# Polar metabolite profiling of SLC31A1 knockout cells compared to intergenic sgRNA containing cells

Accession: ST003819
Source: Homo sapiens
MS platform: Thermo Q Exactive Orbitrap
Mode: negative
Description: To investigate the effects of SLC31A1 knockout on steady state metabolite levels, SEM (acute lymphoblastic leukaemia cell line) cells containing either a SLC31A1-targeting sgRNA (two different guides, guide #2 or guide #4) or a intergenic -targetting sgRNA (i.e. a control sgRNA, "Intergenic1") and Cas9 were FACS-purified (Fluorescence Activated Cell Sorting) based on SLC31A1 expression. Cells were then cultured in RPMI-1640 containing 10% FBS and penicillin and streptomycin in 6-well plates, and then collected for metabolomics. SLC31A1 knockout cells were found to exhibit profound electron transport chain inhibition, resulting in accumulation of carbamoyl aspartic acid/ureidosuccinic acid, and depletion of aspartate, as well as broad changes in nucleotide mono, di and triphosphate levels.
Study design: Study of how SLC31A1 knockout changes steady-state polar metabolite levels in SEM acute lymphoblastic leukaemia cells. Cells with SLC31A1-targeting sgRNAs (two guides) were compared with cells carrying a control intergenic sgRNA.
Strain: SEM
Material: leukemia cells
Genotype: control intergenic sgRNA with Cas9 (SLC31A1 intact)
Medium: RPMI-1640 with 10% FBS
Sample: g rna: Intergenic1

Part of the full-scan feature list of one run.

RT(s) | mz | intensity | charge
141 | 178.984 | 9.3e5 | -
141 | 313.057 | 2.6e5 | -
141 | 200.979 | 2.5e5 | -
141 | 194.005 | 1.5e5 | -
141 | 85.029 | 1.4e5 | -
141 | 185.987 | 1.2e5 | -
143 | 178.981 | 3.8e5 | -
143 | 232.024 | 2.8e5 | -
143 | 151.001 | 2.2e5 | -
143 | 423.965 | 1.6e5 | -
143 | 149.036 | 1.4e5 | -
143 | 168.012 | 9.0e4 | -
144 | 165.988 | 1.6e5 | -
144 | 165.067 | 1.3e5 | -
144 | 146.007 | 1.2e5 | -
145 | 178.928 | 5.8e5 | -
145 | 148.945 | 4.0e5 | -
145 | 367.031 | 3.4e5 | -
145 | 152.035 | 2.6e5 | -
145 | 167.058 | 1.7e5 | -
145 | 237.051 | 1.6e5 | -
145 | 199.983 | 1.3e5 | -
145 | 81.976 | 1.0e5 | -
146 | 148.988 | 6.9e5 | -
146 | 172.991 | 4.5e5 | -
146 | 151.001 | 3.0e5 | -
146 | 136.016 | 2.4e5 | -
146 | 138.002 | 1.9e5 | -
146 | 137.024 | 1.8e5 | -
146 | 195.012 | 1.3e5 | -
146 | 172.958 | 1.3e5 | -
146 | 169.933 | 1.2e5 | -
146 | 461.041 | 1.2e5 | -
146 | 262.974 | 9.9e4 | -
147 | 148.985 | 2.4e5 | -
147 | 222.891 | 1.9e5 | -
147 | 446.720 | 1.3e5 | -
147 | 189.019 | 1.1e5 | -
148 | 151.040 | 5.0e5 | -
148 | 180.999 | 3.7e5 | -
148 | 199.007 | 3.3e5 | -
148 | 116.907 | 3.0e5 | -
148 | 118.904 | 2.9e5 | -
150 | 133.017 | 4.2e5 | -
150 | 150.997 | 2.8e5 | -
150 | 194.006 | 2.3e5 | -
150 | 185.112 | 1.3e5 | -
150 | 184.979 | 1.1e5 | -
151 | 149.000 | 1.0e6 | -
151 | 148.988 | 6.9e5 | -
151 | 87.045 | 1.6e5 | -
151 | 166.993 | 1.2e5 | -
151 | 198.954 | 1.0e5 | -
152 | 222.993 | 3.8e5 | -
152 | 138.990 | 3.6e5 | -
152 | 171.012 | 2.9e5 | -
152 | 123.008 | 2.8e5 | -
152 | 170.991 | 2.3e5 | -
152 | 715.930 | 2.0e5 | -
152 | 421.017 | 1.8e5 | -
152 | 312.996 | 1.6e5 | -
152 | 121.998 | 1.5e5 | -
152 | 143.071 | 1.4e5 | -
152 | 90.035 | 1.4e5 | -
153 | 178.984 | 1.2e6 | -
153 | 124.003 | 3.5e5 | -
153 | 96.977 | 2.1e5 | -
154 | 91.022 | 6.3e5 | -
154 | 150.987 | 1.5e5 | -
155 | 435.033 | 2.5e5 | -
157 | 248.973 | 4.0e5 | -
157 | 121.998 | 1.6e5 | -
158 | 398.970 | 3.4e5 | 1
158 | 299.041 | 1.8e5 | -
158 | 165.045 | 1.2e5 | -
158 | 149.012 | 1.2e5 | -
159 | 549.969 | 3.3e5 | -
159 | 83.014 | 3.2e5 | -
159 | 116.014 | 2.6e5 | -
160 | 239.020 | 3.1e5 | -
160 | 192.067 | 1.9e5 | -
160 | 165.988 | 1.9e5 | -
160 | 274.002 | 1.7e5 | -
160 | 121.034 | 9.9e4 | -
161 | 96.977 | 2.0e5 | -
162 | 133.994 | 6.6e5 | -
162 | 163.985 | 3.9e5 | -
162 | 139.007 | 2.1e5 | -
162 | 221.946 | 1.5e5 | -
162 | 242.013 | 1.3e5 | -
164 | 148.988 | 9.6e5 | -
164 | 162.993 | 6.2e5 | -
164 | 551.945 | 1.1e5 | -
165 | 305.030 | 4.5e5 | -
165 | 105.022 | 2.5e5 | -
165 | 446.720 | 1.9e5 | -
165 | 126.905 | 1.8e5 | -
165 | 132.999 | 9.9e4 | -
166 | 178.998 | 1.1e6 | -
166 | 148.999 | 8.4e5 | -
166 | 549.950 | 3.9e5 | -
166 | 147.986 | 3.2e5 | -
166 | 194.006 | 3.2e5 | -
166 | 196.007 | 2.3e5 | -
166 | 730.903 | 1.4e5 | -
166 | 423.999 | 1.3e5 | -
166 | 117.022 | 1.1e5 | -
167 | 241.035 | 1.2e6 | 1
167 | 149.024 | 6.3e5 | -
167 | 123.009 | 3.4e5 | -
167 | 166.014 | 1.7e5 | -
167 | 186.031 | 1.5e5 | -
167 | 306.966 | 1.3e5 | -
167 | 172.958 | 1.1e5 | -
168 | 322.907 | 1.2e6 | 1
168 | 426.937 | 6.1e5 | -
168 | 223.069 | 2.5e5 | -
168 | 74.003 | 1.3e5 | -
168 | 81.988 | 1.1e5 | -
168 | 205.160 | 1.0e5 | -
169 | 446.997 | 4.7e5 | -
169 | 221.022 | 4.0e5 | -
169 | 484.927 | 3.5e5 | -
169 | 150.998 | 3.0e5 | -
169 | 102.002 | 2.8e5 | -
169 | 170.991 | 2.6e5 | -
169 | 164.996 | 2.6e5 | -
169 | 222.894 | 2.5e5 | -
169 | 222.015 | 2.4e5 | -
169 | 195.012 | 2.2e5 | -
169 | 217.035 | 2.2e5 | -
169 | 147.023 | 1.9e5 | -
169 | 166.993 | 1.9e5 | -
169 | 192.936 | 1.8e5 | -
169 | 193.080 | 1.8e5 | -
169 | 179.018 | 1.5e5 | -
169 | 152.035 | 1.4e5 | -
169 | 169.933 | 1.3e5 | -
171 | 174.997 | 3.5e5 | -
171 | 178.977 | 3.0e5 | -
171 | 364.991 | 2.2e5 | -
171 | 648.984 | 1.6e5 | -
172 | 109.041 | 6.6e5 | -
172 | 223.980 | 5.7e5 | -
172 | 179.976 | 4.5e5 | -
172 | 194.046 | 2.7e5 | -
172 | 447.220 | 2.3e5 | -
172 | 119.025 | 2.1e5 | -
173 | 211.025 | 8.9e5 | -
173 | 96.999 | 7.3e5 | -
173 | 435.014 | 3.5e5 | -
173 | 165.989 | 2.9e5 | -
173 | 199.170 | 2.0e5 | -
173 | 396.948 | 2.0e5 | -
173 | 111.745 | 1.8e5 | -
173 | 129.092 | 1.6e5 | -
173 | 447.227 | 1.6e5 | -
173 | 152.971 | 1.1e5 | -
174 | 101.061 | 3.6e5 | -
174 | 194.007 | 2.6e5 | -
174 | 132.987 | 2.5e5 | -
174 | 185.987 | 1.8e5 | -
174 | 154.000 | 1.7e5 | -
174 | 121.998 | 1.5e5 | -
174 | 518.931 | 1.4e5 | -
174 | 153.993 | 1.3e5 | -
175 | 222.970 | 5.9e5 | -
175 | 446.939 | 4.9e5 | -
175 | 133.017 | 4.8e5 | -
175 | 148.040 | 2.6e5 | -
175 | 222.891 | 2.3e5 | -
175 | 163.982 | 2.0e5 | -
175 | 429.022 | 2.0e5 | -
175 | 236.105 | 1.5e5 | -
175 | 121.034 | 9.3e4 | -
176 | 179.055 | 7.8e5 | -
176 | 115.040 | 2.7e5 | -
176 | 96.977 | 2.1e5 | -
176 | 89.024 | 1.9e5 | -
176 | 165.041 | 1.4e5 | -
178 | 178.984 | 1.4e6 | -
178 | 407.002 | 1.1e6 | -
178 | 151.005 | 9.6e5 | -
178 | 148.988 | 9.2e5 | -
178 | 742.956 | 4.2e5 | 1
178 | 155.000 | 3.6e5 | -
178 | 209.009 | 2.4e5 | -
178 | 178.925 | 2.1e5 | -
178 | 121.997 | 1.4e5 | -
178 | 408.997 | 1.1e5 | -
179 | 179.989 | 1.2e6 | -
179 | 90.035 | 1.7e5 | -
179 | 166.993 | 1.4e5 | -
179 | 120.993 | 1.1e5 | -
180 | 224.986 | 7.3e5 | -
180 | 222.973 | 5.5e5 | -
180 | 195.030 | 4.8e5 | -
180 | 446.945 | 4.3e5 | -
180 | 434.070 | 3.7e5 | -
180 | 426.954 | 2.4e5 | -
